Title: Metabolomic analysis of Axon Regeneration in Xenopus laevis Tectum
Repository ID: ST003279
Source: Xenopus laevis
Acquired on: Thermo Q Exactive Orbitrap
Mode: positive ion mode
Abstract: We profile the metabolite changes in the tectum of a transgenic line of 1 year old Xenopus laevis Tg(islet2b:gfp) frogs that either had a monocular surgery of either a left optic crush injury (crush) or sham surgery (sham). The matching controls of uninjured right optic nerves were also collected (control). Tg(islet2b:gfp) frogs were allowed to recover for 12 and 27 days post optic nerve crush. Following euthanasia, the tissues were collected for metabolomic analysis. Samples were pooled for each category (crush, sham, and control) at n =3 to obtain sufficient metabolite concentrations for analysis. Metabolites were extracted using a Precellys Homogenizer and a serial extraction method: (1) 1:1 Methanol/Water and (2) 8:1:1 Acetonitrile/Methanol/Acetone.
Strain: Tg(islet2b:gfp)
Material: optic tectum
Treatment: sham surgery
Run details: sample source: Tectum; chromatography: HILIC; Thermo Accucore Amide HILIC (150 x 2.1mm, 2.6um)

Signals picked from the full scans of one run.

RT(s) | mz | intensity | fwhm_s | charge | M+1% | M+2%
80 | 352.232 | 6.7e4 | 5 | - | - | -
80 | 547.380 | 6.7e4 | 5 | - | - | -
81 | 207.159 | 1.6e5 | 5 | - | - | -
92 | 123.055 | 5.1e5 | 6 | - | - | -
92 | 365.156 | 7.9e4 | 8 | - | - | -
93 | 79.990 | 3.8e5 | 4 | - | - | -
93 | 132.003 | 1.1e5 | 3 | - | - | -
94 | 774.606 | 9.2e5 | 20 | 1 | 48 | 13
94 | 138.066 | 7.5e5 | 3 | - | - | -
94 | 279.136 | 5.5e5 | 15 | - | - | -
94 | 231.126 | 5.0e5 | 19 | - | - | -
94 | 772.591 | 4.1e5 | 20 | 1 | 45 | -
94 | 746.575 | 3.7e5 | 14 | - | - | -
94 | 568.455 | 2.2e5 | 5 | 1 | 30 | -
94 | 164.040 | 1.8e5 | 5 | - | - | -
94 | 541.427 | 1.7e5 | 16 | - | - | -
94 | 84.081 | 1.5e5 | 4 | - | - | -
94 | 165.048 | 1.4e5 | 5 | - | - | -
94 | 295.100 | 1.0e5 | 9 | - | - | -
94 | 434.243 | 1.0e5 | 12 | - | - | -
94 | 803.640 | 9.7e4 | 13 | - | - | -
94 | 149.074 | 8.9e4 | 13 | - | - | -
94 | 567.552 | 8.3e4 | 12 | - | - | -
94 | 402.168 | 7.4e4 | 14 | - | - | -
94 | 416.213 | 7.0e4 | 6 | - | - | -
96 | 106.086 | 4.2e5 | 14 | - | - | -
96 | 179.148 | 1.4e5 | 18 | - | - | -
98 | 82.042 | 9.0e4 | 9 | - | - | -
98 | 86.024 | 7.6e4 | 9 | - | - | -
98 | 324.194 | 7.2e4 | 8 | - | - | -
99 | 540.424 | 4.4e5 | 18 | - | - | -
99 | 747.578 | 1.7e5 | 18 | - | - | -
99 | 566.549 | 1.4e5 | 13 | - | - | -
99 | 77.071 | 1.4e5 | 19 | - | - | -
99 | 802.638 | 1.3e5 | 20 | - | - | -
99 | 67.030 | 1.1e5 | 9 | - | - | -
99 | 197.094 | 8.6e4 | 18 | - | - | -
99 | 308.278 | 6.8e4 | 13 | - | - | -
99 | 124.076 | 6.7e4 | 10 | - | - | -
99 | 193.143 | 6.7e4 | 9 | - | - | -
100 | 123.055 | 8.5e5 | 15 | - | - | -
100 | 208.117 | 5.6e5 | 10 | 1 | 8 | -
100 | 181.042 | 3.0e5 | 6 | - | - | -
100 | 252.143 | 1.4e5 | 16 | - | - | -
100 | 233.174 | 1.4e5 | 10 | - | - | -
100 | 728.601 | 1.4e5 | 7 | 1 | 43 | -
100 | 151.096 | 1.2e5 | 7 | - | - | -
100 | 508.346 | 9.5e4 | 7 | - | - | -
100 | 276.184 | 7.5e4 | 13 | - | - | -
101 | 224.185 | 4.0e5 | 20 | 1 | 17 | -
101 | 782.648 | 3.4e5 | 14 | 1 | 51 | -
101 | 199.100 | 2.0e5 | 20 | - | - | -
101 | 800.622 | 2.0e5 | 18 | 1 | 42 | -
101 | 207.158 | 1.4e5 | 21 | - | - | -
101 | 81.046 | 9.9e4 | 6 | - | - | -
101 | 316.237 | 9.5e4 | 9 | - | - | -
101 | 514.291 | 8.5e4 | 8 | - | - | -
101 | 510.362 | 8.3e4 | 10 | - | - | -
101 | 798.643 | 7.9e4 | 6 | - | - | -
101 | 340.195 | 6.7e4 | 17 | - | - | -
102 | 152.081 | 8.9e5 | 27 | - | - | -
102 | 810.679 | 2.8e5 | 9 | 1 | 59 | -
102 | 139.069 | 9.7e4 | 10 | - | - | -
102 | 241.183 | 8.4e4 | 4 | - | - | -
102 | 447.356 | 7.6e4 | 13 | - | - | -
102 | 356.278 | 7.3e4 | 7 | - | - | -
103 | 468.439 | 5.0e5 | 12 | 1 | 38 | -
104 | 328.232 | 5.4e5 | 12 | - | - | -
104 | 283.174 | 3.9e5 | 10 | - | - | -
104 | 164.039 | 2.5e5 | 7 | - | - | -
104 | 366.291 | 2.0e5 | 7 | - | - | -
104 | 472.273 | 1.3e5 | 12 | - | - | -
104 | 230.247 | 1.2e5 | 13 | - | - | -
104 | 466.409 | 1.0e5 | 9 | - | - | -
105 | 299.120 | 9.7e5 | 5 | 1 | 20 | -
105 | 327.072 | 9.3e5 | 5 | 1 | 16 | -
105 | 342.335 | 9.1e5 | 4 | 1 | 22 | -
105 | 100.087 | 8.8e5 | 9 | - | - | -
105 | 438.377 | 8.5e5 | 5 | 1 | 21 | -
105 | 179.063 | 8.3e5 | 15 | 1 | 15 | 16
105 | 394.351 | 7.8e5 | 5 | 1 | 20 | -
105 | 532.382 | 7.2e5 | 5 | 1 | 35 | -
105 | 482.403 | 7.1e5 | 4 | 1 | 23 | -
105 | 488.356 | 7.0e5 | 5 | 1 | 25 | -
105 | 118.123 | 7.0e5 | 8 | - | - | -
105 | 576.408 | 6.7e5 | 5 | 1 | 26 | -
105 | 139.123 | 6.3e5 | 8 | - | - | -
105 | 444.330 | 5.9e5 | 4 | 1 | 26 | -
105 | 566.344 | 5.9e5 | 5 | 1 | 31 | 31
105 | 526.430 | 5.9e5 | 5 | 1 | 28 | -
105 | 610.370 | 5.8e5 | 5 | 1 | 35 | 27
105 | 522.317 | 5.7e5 | 5 | 1 | 29 | 38
105 | 620.435 | 5.7e5 | 5 | 1 | 36 | -
105 | 454.372 | 5.7e5 | 4 | 1 | 22 | -
105 | 204.058 | 5.4e5 | 3 | - | - | -
105 | 410.346 | 5.3e5 | 4 | 1 | 28 | -
105 | 228.268 | 5.3e5 | 6 | - | - | -
105 | 314.304 | 5.3e5 | 5 | 1 | 21 | -
105 | 380.336 | 5.3e5 | 5 | 1 | 20 | -
105 | 424.362 | 5.0e5 | 5 | 1 | 20 | -
